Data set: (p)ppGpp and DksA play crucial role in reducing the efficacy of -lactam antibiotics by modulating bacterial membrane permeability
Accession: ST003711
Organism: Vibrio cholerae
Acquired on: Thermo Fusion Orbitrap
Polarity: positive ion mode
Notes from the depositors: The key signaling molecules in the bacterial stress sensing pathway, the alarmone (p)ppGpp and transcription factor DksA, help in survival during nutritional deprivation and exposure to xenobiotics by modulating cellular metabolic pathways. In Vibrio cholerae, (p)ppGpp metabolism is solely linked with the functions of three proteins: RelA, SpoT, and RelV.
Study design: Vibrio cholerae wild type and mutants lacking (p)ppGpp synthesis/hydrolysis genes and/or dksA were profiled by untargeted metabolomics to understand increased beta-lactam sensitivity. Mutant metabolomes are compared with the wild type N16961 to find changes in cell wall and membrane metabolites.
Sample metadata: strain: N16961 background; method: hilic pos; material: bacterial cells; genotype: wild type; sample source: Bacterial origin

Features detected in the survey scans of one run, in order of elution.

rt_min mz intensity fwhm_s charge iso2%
16.36 263.2494 9.3e3 66 - -
16.39 110.0714 6.6e3 87 - -
16.42 195.1228 1.6e4 12 - -
16.42 217.1798 6.6e3 23 - -
16.42 170.1176 6.2e3 32 - -
16.45 256.1908 7.0e3 29 - -
16.45 180.8716 5.8e3 30 - -
16.48 185.1172 7.9e3 497 - -
16.48 116.1071 7.7e3 229 - -
16.48 122.0894 7.6e3 433 - -
16.51 278.9519 2.1e4 325 - -
16.54 155.0815 5.7e3 18 - -
16.60 217.1071 2.6e4 703 - -
16.60 123.1169 6.3e3 94 - -
16.60 89.0711 5.9e3 52 - -
16.63 270.8105 6.5e3 126 - -
16.66 280.9497 5.8e3 66 - -
16.66 97.0649 5.7e3 18 - -
16.69 263.2491 8.6e3 20 - -
16.69 414.6181 6.2e3 45 - -
16.72 276.2533 8.6e3 36 - -
16.72 466.1486 6.8e3 41 - -
16.72 269.2476 6.5e3 316 - -
16.75 195.1228 1.6e4 18 - -
16.75 282.2793 8.0e3 286 - -
16.75 392.6517 6.6e3 27 - -
16.78 200.1839 6.8e3 62 - -
16.78 160.0969 5.9e3 23 - -
16.81 110.0601 9.3e3 536 - -
16.81 107.0856 7.5e3 197 - -
16.81 202.1438 6.1e3 94 - -
16.84 263.2493 7.9e3 14 - -
16.87 195.1228 1.4e4 18 - -
16.87 472.5766 6.1e3 68 - -
16.90 114.0663 1.1e4 487 - -
16.90 299.2582 7.5e3 153 - -
16.90 323.2986 5.9e3 78 - -
16.90 116.0961 5.7e3 100 - -
16.93 174.1125 8.6e3 666 - -
16.96 155.1431 1.1e4 257 - -
